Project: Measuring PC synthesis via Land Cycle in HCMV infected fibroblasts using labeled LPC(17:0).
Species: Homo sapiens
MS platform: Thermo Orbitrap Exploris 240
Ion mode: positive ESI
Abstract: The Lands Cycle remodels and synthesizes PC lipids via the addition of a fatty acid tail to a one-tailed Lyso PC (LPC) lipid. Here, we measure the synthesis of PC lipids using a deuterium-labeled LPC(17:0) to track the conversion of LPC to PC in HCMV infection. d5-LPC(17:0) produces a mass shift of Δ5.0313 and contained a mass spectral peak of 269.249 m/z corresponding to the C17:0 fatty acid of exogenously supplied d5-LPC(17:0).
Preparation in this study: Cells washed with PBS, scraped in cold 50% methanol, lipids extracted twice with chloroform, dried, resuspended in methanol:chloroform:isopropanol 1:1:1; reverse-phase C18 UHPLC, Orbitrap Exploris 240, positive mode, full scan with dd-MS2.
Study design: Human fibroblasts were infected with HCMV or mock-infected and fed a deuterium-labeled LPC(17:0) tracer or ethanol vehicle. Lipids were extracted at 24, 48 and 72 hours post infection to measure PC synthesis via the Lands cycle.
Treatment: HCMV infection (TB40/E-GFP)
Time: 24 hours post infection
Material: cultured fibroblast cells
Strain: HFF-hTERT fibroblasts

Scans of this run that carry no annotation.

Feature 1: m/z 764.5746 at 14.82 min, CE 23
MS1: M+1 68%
ms2:
  102.1276: 100
  173.1002: 5
  176.8239: 4
  472.1733: 4
  607.3931: 15
  663.4509: 26
  682.1840: 5

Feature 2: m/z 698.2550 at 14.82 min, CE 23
ms2:
  102.1277: 100
  221.0844: 35
  225.0432: 37
  239.0954: 24
  295.1032: 52
  369.1221: 34
  397.3320: 22
  425.3641: 23
  509.4597: 36
  537.4892: 33

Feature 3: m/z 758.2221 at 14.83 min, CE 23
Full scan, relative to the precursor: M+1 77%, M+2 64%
ms2:
  149.0451: 11
  221.0850: 14
  239.0951: 15
  281.0508: 28
  299.0616: 100
  355.0701: 46
  359.0285: 36
  415.0366: 47
  429.0890: 62
  503.1076: 57

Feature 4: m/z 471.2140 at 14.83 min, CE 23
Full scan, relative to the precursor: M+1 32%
ms2:
  190.7913: 3
  191.8617: 3
  237.1334: 4
  385.8850: 3
  471.2141: 100

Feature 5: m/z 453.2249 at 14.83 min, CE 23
ms2:
  57.0699: 5
  81.0697: 9
  89.0599: 4
  95.0853: 4
  127.1118: 6
  134.9487: 4
  153.0446: 4
  155.1432: 5
  446.0065: 4
  453.2243: 100

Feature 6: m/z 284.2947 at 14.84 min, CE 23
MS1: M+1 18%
ms2:
  284.2946: 100

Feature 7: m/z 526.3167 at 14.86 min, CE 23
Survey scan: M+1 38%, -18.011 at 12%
ms2:
  90.8786: 20
  133.0862: 33
  265.7190: 18
  313.3413: 18
  327.2015: 49
  379.8357: 17
  431.1870: 16
  441.2239: 100
  490.6878: 17

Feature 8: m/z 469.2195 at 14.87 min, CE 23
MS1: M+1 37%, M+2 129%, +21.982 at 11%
ms2:
  72.0451: 3
  77.8756: 3
  104.1434: 3
  125.1561: 3
  202.0656: 5
  249.7385: 3
  257.7254: 3
  469.2198: 100

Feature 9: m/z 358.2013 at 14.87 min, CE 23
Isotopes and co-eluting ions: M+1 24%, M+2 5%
ms2:
  51.0576: 32
  358.2007: 100

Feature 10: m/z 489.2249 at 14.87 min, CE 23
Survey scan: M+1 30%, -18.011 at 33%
ms2:
  60.0555: 1
  271.0341: 1
  284.8395: 1
  377.1863: 1
  388.0732: 1
  418.9942: 1
  433.2472: 1
  489.2250: 100

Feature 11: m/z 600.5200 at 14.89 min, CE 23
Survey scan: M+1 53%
ms2:
  86.9361: 83
  133.0856: 90
  152.0156: 91
  172.2236: 76
  177.1645: 84
  415.2551: 100
  449.6832: 78

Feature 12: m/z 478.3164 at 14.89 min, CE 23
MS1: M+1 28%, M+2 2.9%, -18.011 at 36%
ms2:
  134.8681: 90
  227.9893: 81
  309.8085: 79
  323.6902: 100
  328.1228: 89
  363.0119: 89

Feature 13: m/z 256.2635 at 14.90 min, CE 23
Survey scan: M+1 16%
ms2:
  256.1861: 1
  256.2632: 100

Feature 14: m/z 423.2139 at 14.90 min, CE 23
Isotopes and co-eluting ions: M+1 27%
ms2:
  83.0865: 1
  85.1012: 1
  89.0596: 2
  239.2352: 1
  246.2682: 1
  264.8908: 1
  423.2140: 100

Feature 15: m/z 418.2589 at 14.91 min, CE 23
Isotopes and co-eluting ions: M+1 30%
ms2:
  76.0731: 100
  98.0444: 99

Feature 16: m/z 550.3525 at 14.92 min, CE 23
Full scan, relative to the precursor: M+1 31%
ms2:
  94.0032: 66
  98.8598: 81
  120.9865: 78
  138.1398: 72
  159.9623: 82
  307.9951: 93
  334.9863: 95
  430.4404: 90
  461.3546: 100
  485.1549: 76

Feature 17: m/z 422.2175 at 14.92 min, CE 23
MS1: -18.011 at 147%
ms2:
  54.0292: 92
  101.0208: 87
  180.0133: 100
  279.0423: 94
  280.0807: 89
  327.9134: 89
  342.9750: 92

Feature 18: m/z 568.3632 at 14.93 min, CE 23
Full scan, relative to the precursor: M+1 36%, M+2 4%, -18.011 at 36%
ms2:
  144.0530: 40
  186.1927: 35
  199.0881: 35
  251.1878: 33
  414.1221: 36
  483.2722: 100
  485.1295: 34
  563.9692: 38

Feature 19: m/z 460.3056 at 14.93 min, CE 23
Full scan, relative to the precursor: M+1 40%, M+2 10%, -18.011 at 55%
ms2:
  148.1681: 90
  157.1145: 95
  220.1850: 92
  232.9868: 86
  241.2136: 97
  285.0217: 98
  290.9000: 100
  312.6789: 90
  340.0697: 89
  351.7969: 95

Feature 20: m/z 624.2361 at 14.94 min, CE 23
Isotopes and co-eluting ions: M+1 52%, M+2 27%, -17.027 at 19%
ms2:
  83.9413: 73
  221.0853: 68
  239.0953: 68
  254.9019: 63
  278.3436: 59
  295.0377: 60
  295.1028: 100
  299.0637: 63
  492.5765: 75
  507.3278: 64

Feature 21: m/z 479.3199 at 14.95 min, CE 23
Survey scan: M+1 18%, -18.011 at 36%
ms2:
  146.0091: 76
  149.0635: 100
  161.0214: 96
  229.1607: 90

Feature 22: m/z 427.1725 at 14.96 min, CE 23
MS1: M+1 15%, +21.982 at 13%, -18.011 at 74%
ms2:
  166.9684: 2
  202.0657: 3
  373.4565: 1
  378.6599: 2
  427.1727: 100

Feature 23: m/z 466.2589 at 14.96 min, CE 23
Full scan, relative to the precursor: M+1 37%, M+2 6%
ms2:
  56.9594: 52
  91.9051: 53
  108.0329: 53
  183.1614: 52
  342.7564: 61
  381.1687: 100
  396.2042: 53
  416.6750: 60
  423.2003: 54

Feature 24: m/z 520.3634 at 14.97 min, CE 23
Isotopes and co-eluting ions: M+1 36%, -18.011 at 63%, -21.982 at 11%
ms2:
  150.1697: 75
  177.9674: 77
  284.9105: 100
  356.1651: 92
  404.0058: 75

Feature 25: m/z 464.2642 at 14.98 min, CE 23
ms2:
  64.9776: 97
  156.1916: 100
  212.0794: 87
  258.0905: 79
  297.2526: 99
  419.9619: 92

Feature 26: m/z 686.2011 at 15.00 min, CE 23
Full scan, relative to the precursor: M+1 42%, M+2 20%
ms2:
  355.0703: 34
  356.0713: 15
  357.0686: 38
  359.0289: 16
  360.0284: 19
  361.0261: 23
  429.0890: 42
  430.0894: 38
  431.0861: 100
  686.2027: 17

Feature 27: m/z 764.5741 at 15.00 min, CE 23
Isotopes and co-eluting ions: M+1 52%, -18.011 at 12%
ms2:
  94.9055: 5
  102.1277: 100
  107.0547: 5
  114.0669: 5
  158.9251: 6
  203.2111: 5
  230.7604: 5
  281.0124: 6
  607.3917: 16
  663.4520: 22

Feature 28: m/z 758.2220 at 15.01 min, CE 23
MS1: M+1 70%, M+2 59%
ms2:
  221.0843: 12
  239.0950: 23
  281.0509: 32
  295.1032: 8
  299.0614: 100
  355.0697: 37
  359.0285: 33
  415.0367: 36
  429.0881: 50
  503.1077: 49

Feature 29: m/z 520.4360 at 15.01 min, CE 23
ms2:
  78.8725: 90
  121.9422: 82
  149.1583: 72
  195.7962: 79
  215.8328: 100
  266.2357: 83

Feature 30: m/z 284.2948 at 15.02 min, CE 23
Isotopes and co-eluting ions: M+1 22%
ms2:
  284.2946: 100

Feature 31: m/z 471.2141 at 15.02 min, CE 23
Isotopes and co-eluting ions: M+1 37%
ms2:
  68.0213: 3
  112.0578: 2
  185.0601: 3
  405.3231: 4
  471.2140: 100

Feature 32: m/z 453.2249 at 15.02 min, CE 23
ms2:
  57.0697: 4
  71.0856: 5
  81.0699: 5
  85.1009: 4
  95.0856: 8
  127.1118: 5
  155.1435: 6
  387.3722: 5
  428.4844: 4
  453.2243: 100

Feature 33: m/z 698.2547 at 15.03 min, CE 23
ms2:
  102.1276: 100
  239.0946: 28
  295.1028: 28
  299.0613: 26
  315.0772: 17
  369.1226: 24
  397.3315: 21
  438.0717: 18
  509.4560: 39
  537.4852: 32

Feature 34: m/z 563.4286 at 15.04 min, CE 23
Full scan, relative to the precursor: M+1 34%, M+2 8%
ms2:
  471.3047: 1
  563.4280: 100

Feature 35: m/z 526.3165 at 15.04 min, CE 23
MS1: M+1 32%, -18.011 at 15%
ms2:
  80.0434: 16
  107.9670: 19
  133.0858: 31
  181.8083: 16
  200.0300: 17
  327.2013: 51
  350.7633: 19
  441.2254: 100
  468.1819: 16
  505.6114: 17

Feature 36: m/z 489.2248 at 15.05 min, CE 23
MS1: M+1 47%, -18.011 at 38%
ms2:
  70.9133: 1
  187.0420: 1
  284.0137: 1
  291.9110: 1
  365.3039: 1
  377.1875: 2
  400.8322: 1
  418.9959: 1
  433.2504: 1
  489.2252: 100

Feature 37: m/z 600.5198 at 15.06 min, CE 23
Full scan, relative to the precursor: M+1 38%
ms2:
  64.4448: 71
  79.7005: 78
  100.7215: 76
  144.0962: 83
  151.3317: 80
  341.7225: 100
  538.2893: 93

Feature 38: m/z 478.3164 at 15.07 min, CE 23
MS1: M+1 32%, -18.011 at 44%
ms2:
  74.0751: 98
  84.8671: 100
  456.3391: 100
  465.9998: 93

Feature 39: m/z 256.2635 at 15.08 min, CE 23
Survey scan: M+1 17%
ms2:
  256.1863: 1
  256.2632: 100

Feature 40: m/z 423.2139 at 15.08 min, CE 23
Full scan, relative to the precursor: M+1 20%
ms2:
  50.9060: 1
  56.0698: 1
  89.0596: 2
  100.1330: 1
  316.1898: 1
  373.4212: 1
  385.0719: 1
  399.4003: 1
  423.2140: 100

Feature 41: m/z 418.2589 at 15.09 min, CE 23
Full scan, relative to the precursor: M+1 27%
ms2:
  61.9837: 69
  63.9001: 69
  151.9551: 65
  290.9478: 66
  370.9112: 80
  418.2583: 100

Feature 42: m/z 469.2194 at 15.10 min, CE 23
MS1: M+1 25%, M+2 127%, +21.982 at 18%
ms2:
  120.8437: 3
  204.2539: 3
  213.7621: 3
  256.9636: 3
  256.9819: 3
  267.2125: 3
  280.9723: 4
  296.2363: 3
  437.0466: 3
  469.2195: 100

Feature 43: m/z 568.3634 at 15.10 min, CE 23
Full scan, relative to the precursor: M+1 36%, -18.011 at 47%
ms2:
  151.0896: 22
  151.9602: 27
  227.7866: 25
  345.3221: 28
  452.7860: 24
  483.2702: 100

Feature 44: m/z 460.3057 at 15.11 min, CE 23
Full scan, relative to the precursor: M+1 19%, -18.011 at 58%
ms2:
  70.0397: 100
  92.1078: 72
  122.1510: 75
  142.1026: 75
  162.0243: 68
  163.0078: 94
  222.8448: 71
  400.8227: 80
  441.0966: 76

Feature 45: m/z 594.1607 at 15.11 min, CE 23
ms2:
  117.9695: 100
  118.0502: 100
  178.8329: 80
  192.0504: 81
  256.0865: 86
  362.7570: 98
  405.4667: 87

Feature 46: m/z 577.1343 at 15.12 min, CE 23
ms2:
  166.8680: 96
  172.8599: 89
  355.0694: 100
  481.0173: 90
  534.1557: 95

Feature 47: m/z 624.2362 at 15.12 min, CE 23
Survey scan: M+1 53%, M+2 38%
ms2:
  75.1077: 50
  202.0888: 100
  235.0432: 48
  295.1038: 100
  313.3903: 53
  394.1897: 46
  458.7070: 45
  485.4232: 45

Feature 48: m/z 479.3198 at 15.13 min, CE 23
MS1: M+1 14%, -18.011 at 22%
ms2:
  104.0387: 100
  112.9519: 90
  191.9305: 98
  312.6890: 99

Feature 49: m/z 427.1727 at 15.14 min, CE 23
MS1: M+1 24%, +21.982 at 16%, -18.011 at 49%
ms2:
  222.0486: 2
  427.1724: 100

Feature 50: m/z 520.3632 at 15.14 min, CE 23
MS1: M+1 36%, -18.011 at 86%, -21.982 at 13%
ms2:
  66.4145: 87
  75.5599: 88
  76.8737: 83
  96.3901: 74
  106.6930: 79
  120.1716: 77
  121.8292: 86
  135.5042: 100
  265.9145: 99
  310.6385: 81

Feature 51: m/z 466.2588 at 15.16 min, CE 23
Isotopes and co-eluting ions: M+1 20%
ms2:
  70.9355: 70
  93.9832: 70
  98.0842: 64
  194.0016: 75
  365.2496: 82
  381.1685: 100
  384.8481: 72

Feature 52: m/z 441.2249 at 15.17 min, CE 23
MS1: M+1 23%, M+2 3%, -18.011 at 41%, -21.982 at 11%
ms2:
  441.2244: 100
  441.2917: 7

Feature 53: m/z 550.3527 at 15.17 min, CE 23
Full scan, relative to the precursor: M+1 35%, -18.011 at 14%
ms2:
  113.8444: 59
  141.1665: 60
  202.0657: 100
  309.9098: 72
  329.3358: 67
  370.8785: 64
  382.7856: 66
  449.1695: 56
  461.3195: 59

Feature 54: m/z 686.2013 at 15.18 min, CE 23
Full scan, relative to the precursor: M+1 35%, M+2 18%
ms2:
  355.0705: 39
  356.0703: 24
  357.0675: 39
  359.0289: 22
  360.0293: 16
  361.0279: 20
  429.0889: 61
  430.0890: 39
  431.0865: 100
  686.2057: 16

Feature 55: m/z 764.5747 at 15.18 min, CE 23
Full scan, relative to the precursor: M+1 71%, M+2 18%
ms2:
  102.1277: 100
  109.1292: 5
  190.8179: 4
  262.0199: 6
  341.4176: 5
  466.5037: 5
  551.3295: 7
  607.3929: 14
  663.4522: 18

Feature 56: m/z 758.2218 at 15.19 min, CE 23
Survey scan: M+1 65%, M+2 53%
ms2:
  221.0841: 17
  239.0947: 23
  281.0513: 31
  299.0615: 100
  341.0189: 13
  355.0695: 44
  359.0278: 43
  415.0363: 45
  429.0884: 56
  503.1072: 52

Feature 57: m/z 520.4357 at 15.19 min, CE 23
ms2:
  382.3900: 99
  383.0842: 100
  518.5834: 97

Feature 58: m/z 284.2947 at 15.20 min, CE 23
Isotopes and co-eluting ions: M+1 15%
ms2:
  284.2945: 100

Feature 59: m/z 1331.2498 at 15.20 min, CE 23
ms2:
  149.1329: 75
  177.1636: 70
  193.1414: 63
  202.0888: 100
  204.8108: 61
  242.8724: 62
  389.7288: 63
  593.1932: 68
  840.8734: 63
  1195.4625: 71

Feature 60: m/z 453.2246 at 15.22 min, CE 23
ms2:
  66.9036: 3
  71.0855: 3
  81.0698: 9
  85.1012: 4
  155.1429: 4
  202.0656: 6
  229.9863: 3
  409.4088: 3
  425.2410: 3
  453.2242: 100

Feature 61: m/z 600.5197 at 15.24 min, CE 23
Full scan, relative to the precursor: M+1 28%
ms2:
  106.1000: 89
  202.9561: 95
  271.9174: 93
  319.3911: 90
  407.3275: 91
  409.8565: 100
  476.1023: 94
  539.4337: 97

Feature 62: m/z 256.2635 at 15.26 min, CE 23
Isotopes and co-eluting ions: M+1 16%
ms2:
  256.2631: 100

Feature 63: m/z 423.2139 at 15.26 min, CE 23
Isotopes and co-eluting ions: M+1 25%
ms2:
  89.0596: 2
  117.1122: 1
  193.1477: 1
  202.0658: 2
  423.2141: 100

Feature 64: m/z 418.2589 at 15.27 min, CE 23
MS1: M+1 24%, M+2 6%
ms2:
  50.0342: 51
  78.0743: 54
  86.0759: 57
  115.8749: 55
  173.2115: 52
  375.0625: 55
  418.2571: 100

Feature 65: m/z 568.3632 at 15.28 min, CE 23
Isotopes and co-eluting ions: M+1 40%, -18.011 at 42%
ms2:
  109.1182: 35
  122.1234: 32
  161.8671: 34
  207.0587: 50
  389.3490: 36
  483.2709: 100
  524.3387: 34

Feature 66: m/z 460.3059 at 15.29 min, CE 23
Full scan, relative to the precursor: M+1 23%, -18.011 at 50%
ms2:
  141.8910: 78
  203.1525: 75
  248.1145: 83
  313.3419: 75
  343.8972: 80
  460.3062: 100

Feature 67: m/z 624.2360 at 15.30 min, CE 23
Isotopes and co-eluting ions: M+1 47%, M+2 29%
ms2:
  148.0880: 99
  162.9177: 100
  391.7488: 80
  472.8152: 91

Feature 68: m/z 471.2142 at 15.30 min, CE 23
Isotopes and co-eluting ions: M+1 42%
ms2:
  89.0599: 3
  152.8557: 3
  182.1575: 3
  227.0412: 2
  260.1920: 2
  405.3210: 3
  471.2142: 100

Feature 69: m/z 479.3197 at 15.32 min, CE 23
ms2:
  63.9224: 80
  88.0592: 76
  421.1595: 100

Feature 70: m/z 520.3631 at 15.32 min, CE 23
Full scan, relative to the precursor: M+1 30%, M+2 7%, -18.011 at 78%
ms2:
  160.8808: 100
  161.9586: 91
  172.8847: 87
  260.7901: 92
  344.1185: 88
  345.6632: 94

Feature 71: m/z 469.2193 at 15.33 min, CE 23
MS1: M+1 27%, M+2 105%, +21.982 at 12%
ms2:
  112.9554: 3
  126.0783: 3
  137.8369: 2
  148.0821: 3
  192.9381: 3
  247.2972: 3
  253.0910: 2
  420.7540: 2
  469.2194: 100

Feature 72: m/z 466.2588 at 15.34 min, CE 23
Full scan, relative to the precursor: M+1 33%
ms2:
  107.9668: 100
  114.1147: 76
  118.9999: 86
  184.8055: 96
  188.7939: 85
  223.9991: 87
  246.0135: 80

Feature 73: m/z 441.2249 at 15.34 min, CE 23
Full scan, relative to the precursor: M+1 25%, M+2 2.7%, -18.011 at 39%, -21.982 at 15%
ms2:
  441.1908: 5
  441.2244: 100
  441.2969: 7

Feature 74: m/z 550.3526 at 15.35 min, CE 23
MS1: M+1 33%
ms2:
  80.9071: 89
  100.8569: 80
  134.0428: 84
  136.0731: 84
  236.0525: 79
  313.0552: 83
  356.9937: 100
  362.3291: 86
  403.7668: 88

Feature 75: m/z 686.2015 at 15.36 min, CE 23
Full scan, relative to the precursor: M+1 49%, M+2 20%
ms2:
  341.0189: 13
  355.0695: 31
  356.0704: 23
  357.0679: 41
  359.0286: 21
  361.0262: 30
  429.0880: 47
  430.0887: 30
  431.0869: 100
  686.2010: 16

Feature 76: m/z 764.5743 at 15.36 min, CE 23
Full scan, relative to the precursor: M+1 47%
ms2:
  102.1277: 100
  177.9847: 4
  202.0887: 8
  244.9978: 4
  387.3714: 5
  478.1423: 4
  607.3923: 14
  638.7997: 5
  663.4530: 18

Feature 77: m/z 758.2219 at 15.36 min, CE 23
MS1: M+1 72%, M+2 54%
ms2:
  221.0840: 16
  239.0960: 16
  281.0511: 29
  299.0617: 100
  341.0186: 12
  355.0701: 38
  359.0282: 32
  415.0366: 39
  429.0884: 57
  503.1075: 56

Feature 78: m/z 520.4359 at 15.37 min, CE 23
ms2:
  91.8543: 100
  105.8171: 86
  159.2463: 88
  166.5051: 91
  167.0966: 90
  258.2104: 85
  265.5317: 87

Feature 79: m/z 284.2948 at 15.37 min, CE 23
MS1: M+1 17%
ms2:
  284.2946: 100

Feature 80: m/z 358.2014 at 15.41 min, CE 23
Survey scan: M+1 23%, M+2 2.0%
ms2:
  191.1067: 83
  358.2018: 100

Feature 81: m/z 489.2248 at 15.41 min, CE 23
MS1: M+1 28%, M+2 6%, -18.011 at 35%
ms2:
  89.9440: 1
  93.9773: 1
  141.1380: 1
  158.1096: 1
  202.0889: 1
  377.1864: 1
  425.3416: 1
  433.2519: 1
  483.2762: 1
  489.2249: 100

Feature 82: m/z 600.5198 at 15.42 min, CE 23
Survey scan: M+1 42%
ms2:
  65.9654: 83
  95.0987: 88
  133.0860: 100
  251.3076: 93
  352.2055: 100
  376.8717: 81
  461.1901: 94
  490.4921: 82

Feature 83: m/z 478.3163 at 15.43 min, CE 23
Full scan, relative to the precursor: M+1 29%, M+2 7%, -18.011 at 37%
ms2:
  89.0282: 99
  94.9602: 91
  130.1505: 87
  361.0300: 100
  368.8627: 85
  416.9644: 88

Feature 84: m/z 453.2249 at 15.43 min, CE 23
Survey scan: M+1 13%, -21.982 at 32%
ms2:
  57.0699: 5
  71.0856: 3
  81.0699: 7
  83.0856: 3
  155.1429: 4
  183.1740: 4
  196.1020: 3
  301.1201: 3
  356.4064: 3
  453.2239: 100

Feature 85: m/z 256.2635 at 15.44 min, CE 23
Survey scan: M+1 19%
ms2:
  256.1857: 1
  256.2633: 100

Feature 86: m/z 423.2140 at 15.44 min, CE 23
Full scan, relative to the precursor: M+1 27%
ms2:
  66.0890: 1
  78.8970: 1
  85.1011: 1
  89.0598: 2
  184.8830: 1
  211.0703: 1
  291.1240: 1
  357.6664: 1
  395.1110: 1
  423.2140: 100

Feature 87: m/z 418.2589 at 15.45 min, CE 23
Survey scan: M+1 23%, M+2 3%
ms2:
  63.9118: 100
  92.0331: 81
  117.0017: 94
  123.8973: 77
  242.9447: 77

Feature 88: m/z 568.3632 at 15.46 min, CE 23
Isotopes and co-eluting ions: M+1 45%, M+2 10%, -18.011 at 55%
ms2:
  97.8978: 42
  338.0002: 28
  391.8839: 30
  396.2464: 29
  460.3426: 30
  483.2705: 100
  536.8344: 32

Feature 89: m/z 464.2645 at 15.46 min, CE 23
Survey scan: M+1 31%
ms2:
  58.9148: 88
  200.9984: 95
  216.1928: 95
  270.2747: 90
  432.0167: 100

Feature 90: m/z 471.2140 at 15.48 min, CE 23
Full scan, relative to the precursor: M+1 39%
ms2:
  199.1680: 3
  202.0657: 3
  237.1341: 3
  277.7188: 2
  405.3224: 3
  468.7270: 3
  471.2142: 100

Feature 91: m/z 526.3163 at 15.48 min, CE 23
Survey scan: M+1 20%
ms2:
  103.8805: 13
  107.9668: 21
  109.8561: 13
  294.1550: 16
  327.2007: 38
  360.3623: 17
  416.2055: 12
  441.2244: 100
  467.2414: 13

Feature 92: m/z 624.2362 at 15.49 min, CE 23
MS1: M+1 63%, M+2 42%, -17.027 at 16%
ms2:
  108.1278: 78
  112.0414: 81
  141.9379: 95
  151.9247: 78
  163.0732: 81
  372.8762: 85
  422.2601: 79
  437.6727: 92
  500.5035: 80
  537.7211: 100

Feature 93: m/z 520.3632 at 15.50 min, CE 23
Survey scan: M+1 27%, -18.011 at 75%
ms2:
  70.8588: 60
  73.1903: 67
  76.3040: 65
  96.4702: 73
  99.2169: 66
  143.3955: 65
  202.0656: 100
  213.6104: 71
  249.3716: 67
  303.2235: 67

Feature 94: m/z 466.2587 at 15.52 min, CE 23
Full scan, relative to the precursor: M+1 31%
ms2:
  110.0126: 66
  133.8685: 73
  154.1502: 65
  243.7495: 66
  273.2014: 71
  343.7701: 65
  381.1675: 100
  447.0222: 68
  458.7148: 75
  462.4995: 74

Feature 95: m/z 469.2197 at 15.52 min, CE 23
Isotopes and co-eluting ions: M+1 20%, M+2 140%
ms2:
  54.9878: 2
  62.9774: 3
  139.9161: 2
  278.3503: 2
  359.3323: 2
  402.9307: 2
  460.8619: 2
  469.2194: 100

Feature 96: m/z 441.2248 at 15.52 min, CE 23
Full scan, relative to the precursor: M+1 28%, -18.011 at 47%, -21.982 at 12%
ms2:
  441.2244: 100
  441.2928: 9

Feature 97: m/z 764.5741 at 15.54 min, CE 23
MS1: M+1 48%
ms2:
  102.1276: 100
  202.0887: 11
  267.8772: 5
  311.9102: 6
  368.8771: 9
  482.1311: 6
  549.8616: 6
  607.3905: 12
  663.4538: 28
  753.7949: 6

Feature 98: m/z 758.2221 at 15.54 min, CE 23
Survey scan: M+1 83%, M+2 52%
ms2:
  149.0451: 9
  221.0838: 16
  239.0949: 19
  281.0513: 28
  299.0617: 100
  355.0699: 31
  359.0285: 30
  415.0364: 32
  429.0884: 52
  503.1073: 48

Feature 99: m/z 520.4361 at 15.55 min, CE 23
ms2:
  136.9476: 100
  221.0404: 87
  253.7429: 85

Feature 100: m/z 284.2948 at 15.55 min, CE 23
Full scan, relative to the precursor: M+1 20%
ms2:
  284.2946: 100

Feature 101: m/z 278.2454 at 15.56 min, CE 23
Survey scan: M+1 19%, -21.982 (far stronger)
ms2:
  101.0914: 9
  149.0234: 30
  188.0411: 11
  278.2449: 100

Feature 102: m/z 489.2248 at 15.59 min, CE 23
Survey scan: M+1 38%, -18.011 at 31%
ms2:
  113.0118: 1
  231.1695: 1
  377.1886: 1
  383.7092: 1
  400.9850: 1
  418.9980: 1
  433.2501: 1
  489.2249: 100

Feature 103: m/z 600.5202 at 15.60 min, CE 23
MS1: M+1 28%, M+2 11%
ms2:
  120.0445: 78
  121.8308: 82
  415.2523: 100
  491.8453: 76
  526.2334: 95

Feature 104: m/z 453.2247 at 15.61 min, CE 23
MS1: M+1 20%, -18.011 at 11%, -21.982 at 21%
ms2:
  57.0699: 4
  81.0698: 3
  107.9263: 3
  122.9787: 3
  155.1432: 7
  183.1742: 4
  211.1310: 3
  212.2708: 3
  238.1305: 3
  453.2245: 100

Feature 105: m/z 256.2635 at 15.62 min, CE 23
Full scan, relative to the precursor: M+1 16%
ms2:
  256.1855: 1
  256.2631: 100

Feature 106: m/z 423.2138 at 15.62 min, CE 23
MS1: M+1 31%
ms2:
  89.0596: 2
  133.0856: 2
  189.8399: 1
  215.7478: 1
  228.9298: 1
  236.1248: 1
  323.1432: 1
  423.2140: 100

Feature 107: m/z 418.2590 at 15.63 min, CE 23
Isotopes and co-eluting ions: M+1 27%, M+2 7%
ms2:
  63.0286: 74
  73.9699: 71
  115.0061: 70
  177.9545: 71
  323.7880: 80
  358.0852: 72
  418.2586: 100

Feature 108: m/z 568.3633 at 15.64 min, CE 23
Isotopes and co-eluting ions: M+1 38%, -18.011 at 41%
ms2:
  416.1906: 26
  427.7342: 32
  447.9325: 29
  483.2718: 100
  495.9339: 29

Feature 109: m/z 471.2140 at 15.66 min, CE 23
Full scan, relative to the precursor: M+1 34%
ms2:
  69.9140: 3
  114.9520: 2
  149.0098: 2
  237.1332: 3
  287.3391: 2
  471.2140: 100

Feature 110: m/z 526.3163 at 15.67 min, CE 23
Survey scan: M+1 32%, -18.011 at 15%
ms2:
  86.8908: 10
  107.9670: 16
  133.0858: 19
  253.0068: 9
  327.2016: 21
  337.0836: 10
  339.9902: 9
  441.2249: 100

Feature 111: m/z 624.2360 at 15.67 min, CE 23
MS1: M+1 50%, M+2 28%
ms2:
  74.3806: 79
  74.7063: 69
  81.7895: 71
  121.3467: 76
  141.3097: 98
  161.5459: 76
  162.9707: 76
  166.5625: 77
  181.0950: 81
  295.1028: 100

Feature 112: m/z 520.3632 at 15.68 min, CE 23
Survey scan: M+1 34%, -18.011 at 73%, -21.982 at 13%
ms2:
  117.1214: 83
  122.1240: 100
  141.9177: 98
  400.7538: 91

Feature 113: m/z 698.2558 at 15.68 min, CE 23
ms2:
  102.1276: 100
  111.9696: 20
  186.9693: 19
  221.0842: 28
  295.1034: 76
  299.0631: 19
  369.1213: 27
  509.4569: 44
  516.2576: 21
  537.4893: 51

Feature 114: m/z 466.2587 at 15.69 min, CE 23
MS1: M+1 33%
ms2:
  104.8927: 65
  107.9665: 87
  162.1230: 62
  173.9421: 69
  202.0656: 100
  275.9975: 60
  284.1790: 67
  329.1074: 60
  381.1677: 78
  444.7601: 56

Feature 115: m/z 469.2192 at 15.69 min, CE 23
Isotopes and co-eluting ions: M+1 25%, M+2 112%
ms2:
  80.0553: 3
  84.9445: 3
  97.0657: 2
  110.8911: 2
  111.0390: 3
  313.1547: 3
  330.2168: 3
  340.9641: 3
  460.8793: 2
  469.2194: 100

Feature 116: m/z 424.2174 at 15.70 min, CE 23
ms2:
  83.9868: 3
  86.9279: 4
  194.9194: 3
  424.2173: 100

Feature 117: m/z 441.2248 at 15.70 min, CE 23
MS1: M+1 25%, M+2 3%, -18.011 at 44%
ms2:
  441.1920: 4
  441.2245: 100
  441.2977: 7

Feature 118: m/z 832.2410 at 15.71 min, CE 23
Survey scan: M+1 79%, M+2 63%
ms2:
  221.0852: 24
  239.0954: 20
  281.0513: 22
  295.1031: 10
  299.0621: 29
  355.0695: 100
  359.0281: 17
  415.0370: 21
  429.0888: 23
  503.1058: 9
